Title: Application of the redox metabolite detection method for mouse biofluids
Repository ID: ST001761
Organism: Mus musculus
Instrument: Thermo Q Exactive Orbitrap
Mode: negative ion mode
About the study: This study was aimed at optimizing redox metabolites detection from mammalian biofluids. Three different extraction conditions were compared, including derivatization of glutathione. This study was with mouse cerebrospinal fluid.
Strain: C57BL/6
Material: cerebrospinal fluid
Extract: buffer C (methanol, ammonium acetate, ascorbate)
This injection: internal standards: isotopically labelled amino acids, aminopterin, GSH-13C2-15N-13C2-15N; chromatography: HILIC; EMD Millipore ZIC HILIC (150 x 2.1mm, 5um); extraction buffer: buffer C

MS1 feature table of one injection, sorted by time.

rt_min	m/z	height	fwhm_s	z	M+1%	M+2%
14.25	127.040	2.6e4	127	-	-	-
14.25	138.942	2.5e4	30	-	-	-
14.25	126.093	2.4e4	39	-	-	-
14.25	145.087	2.0e4	44	-	-	-
14.28	93.019	4.7e4	115	-	-	-
14.28	108.046	2.1e4	11	-	-	-
14.30	94.993	1.2e5	111	-	-	-
14.30	74.991	1.0e5	76	-	-	-
14.30	163.062	7.2e4	75	-	-	-
14.30	254.982	5.7e4	17	-	-	-
14.30	93.018	4.3e4	26	-	-	-
14.30	234.158	3.6e4	5	-	-	-
14.30	133.066	3.0e4	25	-	-	-
14.30	194.906	2.8e4	41	-	-	-
14.30	188.955	2.5e4	27	-	-	-
14.30	152.989	2.5e4	6	-	-	-
14.30	117.056	2.4e4	35	-	-	-
14.33	101.061	1.9e5	479	-	-	-
14.33	155.947	2.1e4	21	-	-	-
14.35	87.045	1.4e5	381	-	-	-
14.35	96.978	6.9e4	9	-	-	-
14.35	131.072	2.9e4	92	-	-	-
14.38	351.058	1.3e5	3	-	-	-
14.38	395.969	6.4e4	5	-	-	-
14.38	278.999	3.3e4	3	-	-	-
14.38	253.003	3.0e4	3	-	-	-
14.38	332.063	3.0e4	3	-	-	-
14.38	295.886	2.4e4	6	-	-	-
14.38	227.129	2.2e4	4	-	-	-
14.40	306.986	2.7e4	14	-	-	-
14.40	112.937	4.7e4	17	-	-	-
14.40	220.937	3.1e4	11	-	-	-
14.40	125.901	2.9e4	8	-	-	-
14.43	91.040	3.3e4	193	-	-	-
14.43	299.044	2.1e4	21	-	-	-
14.43	224.916	2.1e4	5	-	-	-
14.43	166.015	2.0e4	24	-	-	-
14.45	224.083	5.8e4	55	-	-	-
14.45	103.040	2.9e4	48	-	-	-
14.45	111.045	2.4e4	18	-	-	-
14.45	235.954	2.4e4	14	-	-	-
14.45	123.009	2.3e4	9	-	-	-
14.48	117.019	1.7e5	184	-	-	-
14.48	99.009	1.3e5	12	-	-	-
14.48	313.932	2.9e4	16	-	-	-
14.48	125.025	2.3e4	54	-	-	-
14.48	187.061	2.2e4	59	-	-	-
14.50	396.962	3.7e4	3	-	-	-
14.50	367.053	3.3e4	5	-	-	-
14.53	254.016	4.7e4	30	-	-	-
14.55	92.026	3.4e4	79	-	-	-
14.55	166.958	2.4e4	80	-	-	-
14.55	194.906	2.4e4	17	-	-	-
14.55	223.134	2.1e4	6	-	-	-
14.58	167.038	2.1e4	9	-	-	-
14.60	125.900	3.0e4	12	-	-	-
14.63	395.969	6.8e4	5	-	-	-
14.63	253.002	3.9e4	6	-	-	-
14.65	110.025	1.8e5	50	-	-	-
14.65	131.083	8.0e4	26	-	-	-
14.65	195.086	7.1e4	26	-	-	-
14.65	235.954	2.7e4	6	-	-	-
14.65	214.000	2.4e4	42	-	-	-
14.67	235.079	2.7e4	16	-	-	-
14.68	88.040	3.0e4	181	-	-	-
14.68	121.041	2.9e4	11	-	-	-
14.70	367.052	5.7e4	3	-	-	-
14.70	253.002	5.0e4	3	-	-	-
14.70	278.999	4.4e4	6	-	-	-
14.70	88.988	2.9e4	17	-	-	-
14.70	312.902	2.9e4	9	-	-	-
14.70	304.068	2.7e4	2	-	-	-
14.70	295.886	2.7e4	3	-	-	-
14.70	234.992	2.4e4	3	-	-	-
14.70	123.045	2.4e4	15	-	-	-
14.70	151.051	2.0e4	11	-	-	-
14.73	138.094	4.0e4	20	-	-	-
14.73	111.045	2.2e4	27	-	-	-
14.75	301.051	2.7e4	8	-	-	-
14.75	112.040	2.1e4	27	-	-	-
14.75	192.023	2.1e4	26	-	-	-
14.75	155.947	2.0e4	17	-	-	-
14.78	99.009	1.3e5	15	-	-	-
14.78	205.095	4.2e4	26	-	-	-
14.78	178.060	2.3e4	20	-	-	-
14.78	86.025	2.2e4	56	-	-	-
14.78	211.134	2.0e4	18	-	-	-
14.80	111.009	1.7e5	229	-	-	-
14.80	221.182	2.0e4	21	-	-	-
14.83	367.052	5.9e4	5	-	-	-
14.83	332.063	5.6e4	3	-	-	-
14.83	278.999	3.7e4	5	-	-	-
14.83	304.068	3.6e4	5	-	-	-
14.83	276.992	2.8e4	5	-	-	-
14.83	302.052	2.4e4	6	-	-	-
14.83	158.976	2.3e4	15	-	-	-
14.83	143.035	2.3e4	32	-	-	-
14.85	174.017	2.5e4	62	-	-	-
14.85	297.883	2.0e4	27	-	-	-
14.88	105.936	4.7e4	75	-	-	-
14.88	352.894	2.7e4	6	-	-	-
14.88	169.098	2.5e4	20	-	-	-
14.88	114.936	2.3e4	35	-	-	-
14.88	277.145	2.1e4	6	-	-	-
14.90	96.977	6.0e4	9	-	-	-
14.93	96.960	2.1e4	32	-	-	-
14.95	112.999	2.5e4	33	-	-	-
14.98	134.865	2.9e4	75	-	-	-
15.00	154.948	1.8e5	69	-	-	-
15.00	254.015	3.9e4	22	-	-	-
15.00	194.906	2.9e4	15	-	-	-
15.00	96.009	2.7e4	68	-	-	-
15.00	235.954	2.2e4	17	-	-	-
15.03	129.092	1.4e5	80	1	11	-
15.03	312.915	2.6e4	11	-	-	-
15.03	166.044	2.4e4	35	-	-	-
15.03	227.129	2.1e4	5	-	-	-
15.05	350.870	2.1e4	15	-	-	-
15.08	133.014	2.1e4	57	-	-	-
15.11	351.057	7.6e4	3	-	-	-
15.11	367.052	3.9e4	3	-	-	-
15.11	332.063	3.1e4	5	-	-	-
15.11	278.999	2.9e4	5	-	-	-
15.11	253.002	2.8e4	5	-	-	-
15.11	157.051	2.5e4	32	-	-	-
15.11	276.992	2.3e4	5	-	-	-
15.11	211.134	2.1e4	27	-	-	-
15.11	192.023	2.0e4	18	-	-	-
15.13	116.080	2.9e4	115	-	-	-
15.16	96.977	6.0e4	6	-	-	-
15.16	151.077	2.0e4	47	-	-	-
15.18	122.968	1.1e5	107	-	-	-
15.18	155.071	3.2e4	18	-	-	-
15.18	126.020	2.5e4	60	-	-	-
15.18	201.113	2.3e4	26	-	-	-
15.18	125.061	2.2e4	24	-	-	-
15.18	260.929	2.0e4	6	-	-	-
15.20	351.057	4.9e4	5	-	-	-
15.21	125.900	2.6e4	30	-	-	-
15.23	166.015	2.4e4	9	-	-	-
15.23	286.922	2.3e4	21	-	-	-
15.26	128.035	1.8e5	29	-	-	-
15.26	220.936	3.5e4	5	-	-	-
15.26	276.901	2.2e4	5	-	-	-
15.26	213.143	2.1e4	18	-	-	-
15.28	94.030	2.1e4	15	-	-	-
15.31	246.930	7.8e4	239	1	18	-
15.33	155.947	2.3e4	24	-	-	-
15.33	138.942	2.1e4	26	-	-	-
15.33	176.942	2.0e4	26	-	-	-
15.36	162.960	1.4e5	363	-	-	-
15.36	96.978	7.2e4	8	-	-	-
15.38	74.991	8.3e4	303	-	-	-
15.38	187.098	3.0e4	54	-	-	-
15.38	241.145	2.8e4	5	-	-	-
15.38	214.000	2.2e4	27	-	-	-
15.38	167.038	2.1e4	8	-	-	-
15.41	394.851	2.5e4	30	-	-	-
15.41	123.056	2.5e4	24	-	-	-
15.41	112.988	2.4e4	42	-	-	-
15.41	135.945	2.3e4	41	-	-	-
15.41	105.056	2.2e4	32	-	-	-
15.43	125.900	2.9e4	15	-	-	-
15.43	169.099	2.6e4	15	-	-	-
15.43	163.077	2.2e4	18	-	-	-
15.43	107.934	2.2e4	66	-	-	-
15.46	199.098	2.0e4	15	-	-	-
15.48	204.913	6.0e4	371	-	-	-
15.48	209.031	2.5e4	60	-	-	-
15.48	134.973	2.3e4	50	-	-	-
15.48	296.884	2.1e4	5	-	-	-
15.51	94.993	1.6e5	71	-	-	-
15.51	134.048	4.2e4	35	-	-	-
15.51	188.955	3.1e4	77	-	-	-
15.51	125.097	2.0e4	27	-	-	-
15.53	84.009	8.9e4	131	-	-	-
15.53	400.869	2.3e4	24	-	-	-
15.56	96.985	2.7e4	32	-	-	-
15.58	126.020	3.0e4	51	-	-	-
15.61	334.897	4.3e4	110	-	-	-
15.61	239.140	3.8e4	32	-	-	-
15.61	169.124	3.2e4	33	-	-	-
15.61	310.878	3.1e4	44	-	-	-
15.61	112.999	2.3e4	23	-	-	-
15.63	395.969	6.0e4	12	-	-	-
15.63	396.961	2.8e4	6	-	-	-
15.63	227.072	2.4e4	10	-	-	-
15.66	147.030	2.2e5	60	-	-	-
15.66	175.017	2.8e4	8	-	-	-
15.66	351.058	2.6e4	5	-	-	-
15.66	235.954	2.2e4	7	-	-	-
15.66	344.854	2.0e4	12	-	-	-
15.71	153.092	2.0e4	42	-	-	-
15.73	220.147	3.3e4	9	-	-	-
15.76	173.082	2.7e4	57	-	-	-
15.78	351.058	3.1e4	6	-	-	-
15.78	134.986	2.4e4	17	-	-	-
15.78	169.099	2.3e4	18	-	-	-
15.78	234.933	2.2e4	6	-	-	-
15.81	199.098	2.3e4	15	-	-	-
